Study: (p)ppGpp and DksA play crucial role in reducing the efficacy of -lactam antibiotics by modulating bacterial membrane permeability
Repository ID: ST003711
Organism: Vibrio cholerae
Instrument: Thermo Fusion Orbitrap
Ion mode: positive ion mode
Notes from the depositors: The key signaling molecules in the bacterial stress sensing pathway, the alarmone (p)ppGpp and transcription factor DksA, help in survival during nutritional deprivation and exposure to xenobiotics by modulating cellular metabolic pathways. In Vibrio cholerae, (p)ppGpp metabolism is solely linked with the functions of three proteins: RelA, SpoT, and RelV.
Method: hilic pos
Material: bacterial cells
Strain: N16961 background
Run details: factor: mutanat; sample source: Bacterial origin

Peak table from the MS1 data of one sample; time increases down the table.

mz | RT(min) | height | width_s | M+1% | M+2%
394.2895 | 8.09 | 2.6e4 | 170 | - | -
316.8112 | 8.09 | 1.9e4 | 41 | - | -
415.2117 | 8.09 | 1.2e4 | 124 | - | -
400.7544 | 8.09 | 8.3e3 | 37 | - | -
270.8027 | 8.09 | 7.7e3 | 39 | - | -
195.1223 | 8.09 | 6.1e3 | 12 | - | -
560.7138 | 8.09 | 5.5e3 | 28 | - | -
356.8296 | 8.09 | 5.4e3 | 51 | - | -
351.3299 | 8.09 | 5.3e3 | 62 | - | -
358.9801 | 8.12 | 1.3e4 | 147 | - | -
138.0663 | 8.12 | 9.1e3 | 55 | - | -
133.1336 | 8.12 | 8.7e3 | 48 | - | -
460.7573 | 8.12 | 7.7e3 | 37 | - | -
263.2491 | 8.12 | 6.3e3 | 19 | - | -
392.7413 | 8.12 | 5.5e3 | 32 | - | -
360.8010 | 8.12 | 5.3e3 | 16 | - | -
374.7699 | 8.12 | 5.1e3 | 23 | - | -
436.7310 | 8.12 | 4.8e3 | 30 | - | -
162.8995 | 8.15 | 2.4e4 | 55 | - | -
276.8187 | 8.15 | 1.8e4 | 44 | - | -
158.9220 | 8.15 | 1.1e4 | 140 | - | -
234.8913 | 8.15 | 1.0e4 | 78 | - | -
254.8365 | 8.15 | 8.5e3 | 62 | - | -
268.8055 | 8.15 | 7.0e3 | 39 | - | -
284.8378 | 8.15 | 6.2e3 | 41 | - | -
372.3191 | 8.15 | 6.0e3 | 241 | - | -
344.7353 | 8.15 | 4.6e3 | 21 | - | -
432.2382 | 8.18 | 1.4e4 | 136 | - | -
334.7773 | 8.18 | 1.3e4 | 39 | - | -
336.7745 | 8.18 | 1.1e4 | 39 | - | -
276.8239 | 8.18 | 7.8e3 | 145 | - | -
175.1635 | 8.18 | 6.4e3 | 62 | - | -
434.7335 | 8.18 | 6.2e3 | 19 | - | -
220.8574 | 8.18 | 5.8e3 | 32 | - | -
496.7340 | 8.18 | 4.8e3 | 32 | - | -
236.8835 | 8.18 | 4.3e3 | 23 | - | -
96.9219 | 8.21 | 2.7e4 | 156 | - | -
192.0980 | 8.21 | 1.4e4 | 11 | - | -
316.8371 | 8.21 | 9.7e3 | 67 | - | -
306.2428 | 8.21 | 6.1e3 | 53 | - | -
414.7309 | 8.21 | 5.4e3 | 106 | - | -
271.2269 | 8.21 | 5.4e3 | 23 | - | -
564.7557 | 8.21 | 4.6e3 | 21 | - | -
124.0244 | 8.21 | 4.4e3 | 21 | - | -
502.7548 | 8.24 | 5.2e3 | 44 | - | -
338.7719 | 8.24 | 5.0e3 | 25 | - | -
161.1285 | 8.27 | 3.2e4 | 9 | - | -
352.7485 | 8.27 | 1.3e4 | 34 | - | -
350.7512 | 8.27 | 1.0e4 | 37 | - | -
210.8469 | 8.27 | 9.2e3 | 69 | - | -
286.2378 | 8.27 | 7.3e3 | 117 | - | -
462.7547 | 8.27 | 5.6e3 | 30 | - | -
180.9040 | 8.30 | 2.1e4 | 51 | - | -
218.8600 | 8.30 | 1.5e4 | 50 | - | -
195.1227 | 8.30 | 1.1e4 | 12 | - | -
144.1020 | 8.30 | 1.0e4 | 16 | - | -
334.7825 | 8.30 | 9.4e3 | 35 | - | -
536.6872 | 8.30 | 6.0e3 | 27 | - | -
374.7956 | 8.30 | 5.9e3 | 30 | - | -
312.7952 | 8.30 | 5.8e3 | 35 | - | -
298.8710 | 8.30 | 5.3e3 | 32 | - | -
176.0932 | 8.30 | 5.1e3 | 179 | - | -
476.7314 | 8.30 | 5.0e3 | 25 | - | -
354.7458 | 8.30 | 4.6e3 | 27 | - | -
297.0583 | 8.33 | 7.9e3 | 60 | - | -
342.7382 | 8.33 | 6.0e3 | 18 | - | -
382.7958 | 8.33 | 5.1e3 | 25 | - | -
426.6811 | 8.33 | 4.6e3 | 21 | - | -
452.7050 | 8.33 | 4.4e3 | 21 | - | -
145.1336 | 8.36 | 2.3e4 | 23 | - | -
274.8265 | 8.36 | 1.7e4 | 128 | - | -
332.7851 | 8.36 | 1.5e4 | 37 | - | -
294.7899 | 8.36 | 1.2e4 | 34 | - | -
370.7199 | 8.36 | 5.1e3 | 23 | - | -
181.0285 | 8.39 | 4.0e4 | 57 | - | -
116.0707 | 8.39 | 1.4e4 | 30 | - | -
128.1071 | 8.39 | 1.1e4 | 23 | - | -
111.0554 | 8.39 | 9.0e3 | 69 | - | -
170.8544 | 8.39 | 5.9e3 | 21 | - | -
538.7317 | 8.39 | 5.7e3 | 30 | - | -
142.1339 | 8.39 | 4.3e3 | 11 | - | -
133.0972 | 8.45 | 1.3e4 | 16 | - | -
294.2914 | 8.45 | 5.0e3 | 81 | - | -
348.0705 | 8.45 | 4.8e3 | 97 | - | -
117.1023 | 8.48 | 2.1e4 | 25 | - | -
156.0768 | 8.48 | 1.1e4 | 97 | - | -
267.0065 | 8.48 | 9.6e3 | 11 | - | -
247.0432 | 8.48 | 9.5e3 | 12 | - | -
260.1969 | 8.48 | 9.1e3 | 7 | - | -
269.1973 | 8.48 | 9.1e3 | 12 | - | -
398.8975 | 8.48 | 8.1e3 | 14 | - | -
169.0948 | 8.48 | 6.8e3 | 12 | - | -
99.0918 | 8.51 | 4.0e4 | 7 | - | -
207.0507 | 8.51 | 3.5e4 | 12 | - | -
191.0767 | 8.51 | 3.3e4 | 11 | - | -
265.0093 | 8.51 | 2.8e4 | 14 | - | -
280.9832 | 8.51 | 2.7e4 | 14 | - | -
100.0758 | 8.51 | 1.8e4 | 16 | - | -
185.0687 | 8.51 | 1.7e4 | 11 | - | -
85.0649 | 8.51 | 1.6e4 | 11 | - | -
